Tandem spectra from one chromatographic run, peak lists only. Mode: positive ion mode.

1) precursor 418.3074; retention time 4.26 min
85.067	116
171.113	131
209.130	102
225.119	93
250.937	90
251.097	93
254.197	116
276.844	116
310.117	131
323.267	238
331.676	107
400.303	96
416.310	174
418.312	999

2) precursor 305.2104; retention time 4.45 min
170.043	56
187.112	75
201.128	100
203.181	54
222.947	42
233.874	81
245.189	54
251.029	73
252.069	73
262.883	39
287.276	46
305.211	999

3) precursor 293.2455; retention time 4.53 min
111.114	553
113.048	375
160.057	999
160.875	660
165.126	392
209.038	428
227.891	428
239.176	517
248.977	392
254.219	571
282.068	500

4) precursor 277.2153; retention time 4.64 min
89.039	85
143.994	88
158.011	82
224.118	77
254.152	178
259.135	118
261.994	90
277.218	999

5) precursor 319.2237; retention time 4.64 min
85.100	101
99.045	109
107.086	122
123.115	88
151.921	75
177.132	62
184.003	104
196.081	75
261.223	62
293.144	85
299.141	104
299.210	83
300.129	75
319.220	999

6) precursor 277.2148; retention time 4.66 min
87.043	526
114.056	403
123.110	579
142.975	421
149.024	526
193.144	579
195.923	386
203.034	526
205.999	631
207.814	526
209.906	438
226.113	999
248.120	614
252.911	438

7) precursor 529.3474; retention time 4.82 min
121.101	152
216.983	143
233.094	134
239.936	125
245.168	131
249.252	137
289.177	159
307.189	862
357.286	162
361.265	131
435.299	146
473.338	140
527.326	218
529.353	999

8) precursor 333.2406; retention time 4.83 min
83.049	94
121.067	100
121.100	114
165.056	88
165.159	102
181.119	97
185.998	108
229.193	91
230.139	120
249.184	91
258.867	111
321.286	114
331.261	91
333.244	999

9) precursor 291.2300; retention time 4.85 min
99.116	73
123.007	99
137.107	105
160.065	178
190.853	64
203.882	117
219.864	114
233.228	61
235.868	55
245.990	79
257.182	123
279.200	93
291.232	999

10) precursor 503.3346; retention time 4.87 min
140.982	378
157.083	351
167.094	486
184.957	351
187.997	333
204.181	387
283.186	999
375.404	351
411.340	351
443.344	468
448.417	342
461.367	414
501.323	882
501.366	477

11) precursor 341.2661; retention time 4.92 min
109.097	46
119.092	82
127.085	87
185.013	52
221.198	40
279.084	55
280.265	73
281.262	52
283.016	54
307.273	44
322.252	49
325.930	47
339.201	47
341.270	999

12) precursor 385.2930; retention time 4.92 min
99.030	68
177.171	66
203.184	34
215.891	70
216.882	34
221.053	46
231.018	63
267.086	66
273.252	31
275.270	32
324.252	39
352.745	95
385.293	999

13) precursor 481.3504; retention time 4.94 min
175.036	133
299.246	151
303.237	237
315.240	172
335.258	177
340.248	187
429.337	226
431.359	156
435.336	172
446.222	174
447.335	156
467.377	302
479.368	161
481.349	999

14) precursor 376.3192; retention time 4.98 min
107.084	111
235.207	139
245.224	149
301.218	121
322.945	114
324.229	97
332.252	94
341.112	108
343.258	108
357.284	170
359.261	135
359.319	135
374.302	94
376.317	999

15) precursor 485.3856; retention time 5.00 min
289.251	298
299.258	441
340.259	331
347.260	309
413.342	298
423.341	591
431.355	639
432.358	342
447.357	408
449.359	999
465.373	294
467.382	555
482.352	654
483.363	459

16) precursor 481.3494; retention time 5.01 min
151.114	53
263.162	45
287.235	49
291.237	39
321.240	50
339.252	244
405.343	44
413.343	60
419.357	42
423.351	44
447.347	44
465.355	102
479.342	101
481.354	999

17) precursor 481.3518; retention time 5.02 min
221.151	46
260.141	38
277.214	31
281.253	41
299.257	31
305.217	38
305.253	60
339.251	191
405.327	32
423.350	37
465.358	62
467.380	50
479.330	130
481.351	999

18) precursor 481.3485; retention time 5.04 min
125.096	60
174.135	90
201.163	60
246.119	63
335.252	57
339.251	184
398.281	57
419.362	61
429.338	136
465.358	76
479.260	72
479.337	99
479.376	170
481.348	999

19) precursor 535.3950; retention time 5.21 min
157.121	139
294.254	103
299.252	95
337.238	103
339.249	414
340.256	149
375.293	103
405.299	99
517.398	134
518.376	132
519.380	110
532.373	215
533.382	999
535.392	858

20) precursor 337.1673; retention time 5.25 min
167.009	105
170.993	113
184.987	173
185.011	263
189.006	202
199.001	182
199.029	107
211.034	143
223.104	107
225.044	245
227.050	102
239.058	154
267.086	177
337.168	999

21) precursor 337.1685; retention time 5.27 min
181.047	100
183.035	99
189.001	161
199.029	115
200.999	106
205.024	65
217.199	72
225.043	115
239.058	107
255.072	78
257.071	78
304.181	66
335.148	73
337.167	999

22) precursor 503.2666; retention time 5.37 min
185.011	296
237.185	381
249.183	279
279.091	519
281.104	630
282.120	313
299.098	339
301.120	296
334.286	270
407.311	266
465.376	249
501.360	266
501.394	973
503.267	999

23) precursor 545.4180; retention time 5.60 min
81.069	95
83.083	112
227.200	96
277.217	148
281.247	226
282.250	170
300.264	99
433.325	75
506.427	329
507.293	162
508.436	92
542.393	344
543.401	710
545.420	999

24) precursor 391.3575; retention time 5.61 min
109.100	71
123.118	60
125.135	75
137.130	60
151.147	92
176.066	62
207.219	88
209.154	58
223.168	64
280.233	56
295.275	56
389.176	64
389.303	101
391.358	999

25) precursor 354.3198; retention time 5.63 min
77.004	350
113.078	159
137.140	133
217.117	109
225.206	125
269.081	97
277.771	111
295.288	175
313.293	355
314.294	104
331.307	999
332.307	329
349.310	130
354.321	412

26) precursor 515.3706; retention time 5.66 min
237.144	246
239.158	298
247.165	495
256.265	224
265.180	999
266.184	301
273.187	194
291.189	286
459.421	274
479.294	160
501.388	169
512.502	409
513.512	200
515.370	642

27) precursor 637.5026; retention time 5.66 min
309.180	85
311.299	122
347.307	87
355.267	81
360.272	81
395.080	77
419.349	77
454.352	108
633.465	89
634.416	199
634.478	87
635.437	125
635.488	403
637.501	999

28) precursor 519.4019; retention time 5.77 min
237.146	56
239.163	966
240.167	155
247.170	58
293.212	32
303.230	235
304.236	42
321.244	55
377.266	87
487.420	29
503.414	57
505.426	47
517.387	300
519.403	999

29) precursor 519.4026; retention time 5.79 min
237.146	38
239.163	999
240.167	110
241.169	33
257.178	10
303.229	149
304.233	46
321.242	22
377.271	27
391.359	11
503.417	15
505.438	14
517.388	52
519.404	685

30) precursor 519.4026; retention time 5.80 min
237.147	35
239.114	10
239.163	999
240.166	129
241.169	22
257.174	10
280.191	16
303.232	205
304.233	33
321.240	19
504.419	12
505.426	21
517.390	69
519.403	984

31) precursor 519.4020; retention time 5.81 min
97.099	18
237.148	23
239.163	788
240.166	128
257.170	29
303.229	198
304.232	30
391.357	17
467.396	15
485.401	15
503.399	24
505.424	16
517.386	97
519.402	999

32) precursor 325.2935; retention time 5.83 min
93.031	73
115.060	71
123.038	89
155.088	75
167.074	73
192.875	68
210.885	80
228.210	89
243.885	103
261.894	194
279.900	78
285.911	64
301.217	71
325.294	999

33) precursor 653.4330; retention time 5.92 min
199.002	93
281.258	115
371.162	120
373.189	348
374.190	91
375.187	106
389.190	106
391.199	999
392.207	192
393.196	479
635.420	107
650.467	84
651.407	194
653.436	411

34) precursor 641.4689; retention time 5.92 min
158.971	111
184.887	81
283.101	83
284.819	89
284.919	99
328.302	142
359.223	83
361.235	473
362.236	223
546.323	109
593.357	114
639.310	83
639.452	384
641.475	999

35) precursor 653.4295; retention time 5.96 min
301.098	51
303.086	52
339.131	55
371.169	136
373.189	96
375.188	71
389.185	62
391.199	999
391.312	71
392.201	179
393.201	434
394.196	49
651.397	84
653.432	382

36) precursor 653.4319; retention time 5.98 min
231.050	71
232.038	71
265.063	85
361.008	77
371.167	117
373.196	262
375.184	148
389.187	121
391.200	999
392.198	138
393.200	546
394.206	74
651.409	89
653.431	357

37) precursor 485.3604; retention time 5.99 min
133.098	97
236.933	97
255.238	137
256.258	104
275.280	97
296.158	134
383.330	104
393.224	107
415.282	137
448.377	114
449.430	107
483.354	359
483.402	101
485.357	999

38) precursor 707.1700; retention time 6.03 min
223.059	34
263.167	23
281.057	31
337.159	24
349.043	23
359.022	24
359.059	26
371.107	31
373.094	32
430.091	37
446.698	23
447.121	50
641.406	24
707.168	999

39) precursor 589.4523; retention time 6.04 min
117.964	42
234.254	41
252.125	40
261.185	46
292.892	39
300.141	63
310.322	43
337.246	39
346.802	40
469.397	42
587.371	54
587.424	68
587.551	68
589.446	999

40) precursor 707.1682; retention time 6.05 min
225.063	37
285.012	31
301.078	27
356.068	35
357.069	42
358.066	37
372.101	38
374.103	38
429.084	37
447.111	35
448.133	27
703.584	27
705.522	28
707.170	999

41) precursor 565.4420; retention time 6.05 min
107.967	124
187.008	127
230.093	160
275.196	143
311.227	160
339.257	234
344.224	238
363.953	146
486.810	130
549.467	140
561.534	150
562.443	192
562.504	221
565.440	999

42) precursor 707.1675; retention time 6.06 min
247.174	31
298.086	37
344.018	27
355.074	42
360.022	29
371.108	29
372.111	28
373.092	60
445.121	30
455.346	28
579.456	28
671.368	29
671.554	29
707.167	999

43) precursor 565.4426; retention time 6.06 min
253.218	149
279.232	160
282.280	225
297.247	192
299.311	154
339.255	135
343.232	157
476.231	125
545.490	133
549.443	122
562.499	230
563.433	368
563.879	111
565.447	999

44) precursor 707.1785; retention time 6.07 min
150.045	432
185.966	617
191.034	444
192.901	629
221.106	568
265.020	456
357.068	518
372.103	999
373.092	901
449.122	678
475.421	568
477.335	481
641.480	469
673.384	764

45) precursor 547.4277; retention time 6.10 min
182.901	590
213.991	639
258.037	573
265.183	770
405.286	868
433.348	672
448.734	704
497.424	573
509.331	917
510.360	753
535.072	672
545.409	999
545.512	639
547.436	934

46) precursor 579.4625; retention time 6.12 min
125.138	94
183.174	104
242.858	117
445.356	106
467.402	98
523.453	146
525.479	123
541.464	110
542.465	110
559.478	129
560.464	119
576.479	206
577.477	279
579.459	999

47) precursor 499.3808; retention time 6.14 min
150.841	96
163.150	105
184.885	102
218.920	135
255.232	117
284.825	132
329.262	111
409.257	135
442.229	114
466.190	144
496.283	132
496.436	108
497.272	147
499.376	999

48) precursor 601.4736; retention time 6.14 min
125.140	90
151.112	99
171.108	75
206.187	80
263.238	118
299.265	174
339.742	77
489.713	77
515.795	84
544.497	80
555.709	90
598.457	99
599.463	999
601.481	939

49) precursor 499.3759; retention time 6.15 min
80.948	60
90.976	108
137.010	77
162.905	69
190.905	140
218.922	67
258.038	70
284.796	60
354.164	55
417.401	82
478.433	55
479.394	79
496.516	60
499.375	999

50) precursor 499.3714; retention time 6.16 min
177.166	67
201.081	73
265.171	75
284.827	69
285.818	69
302.833	58
361.012	77
413.231	59
481.356	56
492.128	56
496.210	58
496.351	63
497.289	311
499.372	999

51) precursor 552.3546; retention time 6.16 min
111.010	70
219.036	50
281.242	83
327.336	60
460.329	50
486.151	76
513.623	56
529.349	53
535.480	57
537.368	50
547.348	94
549.364	94
550.469	56
550.630	999

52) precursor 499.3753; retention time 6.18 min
87.977	85
175.146	101
196.866	118
200.957	90
208.990	131
233.156	82
284.820	159
285.814	123
323.875	90
349.412	82
497.242	137
497.286	112
497.332	107
499.378	999

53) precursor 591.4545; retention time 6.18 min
178.164	146
206.894	133
277.216	133
309.324	310
310.312	341
337.235	232
421.337	125
511.332	177
529.342	138
580.487	127
589.432	338
589.479	234
589.544	146
591.460	999

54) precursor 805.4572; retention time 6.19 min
184.071	273
198.074	130
211.090	130
269.158	123
299.139	999
300.141	196
342.770	130
370.796	140
487.304	183
619.468	150
625.414	143
666.305	180
787.457	127
788.457	143

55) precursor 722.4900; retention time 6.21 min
257.043	40
418.267	41
551.320	99
554.269	42
607.397	51
663.446	88
664.450	168
665.482	45
673.316	47
685.436	999
686.387	42
686.441	367
719.309	46
719.352	42

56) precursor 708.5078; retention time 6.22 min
196.868	104
274.933	133
296.864	126
360.322	117
383.148	117
495.272	324
496.269	140
536.916	107
551.329	448
607.398	519
609.383	126
663.456	999
664.458	535
665.460	311

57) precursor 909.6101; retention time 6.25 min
124.091	75
153.913	65
247.166	999
352.797	71
439.895	73
466.791	77
587.732	81
593.297	65
685.445	184
686.443	150
720.408	73
867.291	71
868.263	75
871.301	84

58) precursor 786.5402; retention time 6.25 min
124.088	999
305.905	127
341.220	107
352.807	213
363.245	119
451.972	127
488.962	113
547.343	110
615.458	133
619.479	148
664.473	199
711.705	113
715.306	119
737.357	113

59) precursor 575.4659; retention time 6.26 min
80.949	180
148.935	92
155.107	104
180.961	92
251.188	86
317.335	94
408.805	153
429.218	104
437.942	89
510.735	89
559.479	97
572.440	150
573.504	153
575.464	999

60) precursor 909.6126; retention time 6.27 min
124.086	166
125.090	160
133.984	110
190.902	104
243.077	101
247.168	999
248.165	186
248.195	141
685.436	155
686.440	172
686.473	155
739.387	135
749.792	144
867.288	113

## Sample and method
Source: Homo sapiens
Instrument: maXis
Preparation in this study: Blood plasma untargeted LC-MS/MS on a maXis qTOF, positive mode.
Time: 480 min after dosing
Treatment: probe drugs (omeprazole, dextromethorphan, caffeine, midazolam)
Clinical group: before antibiotics
Method: LC-MS/MS positive mode maXis
Material: blood plasma
Project: INN - Drug Metabolism Blood
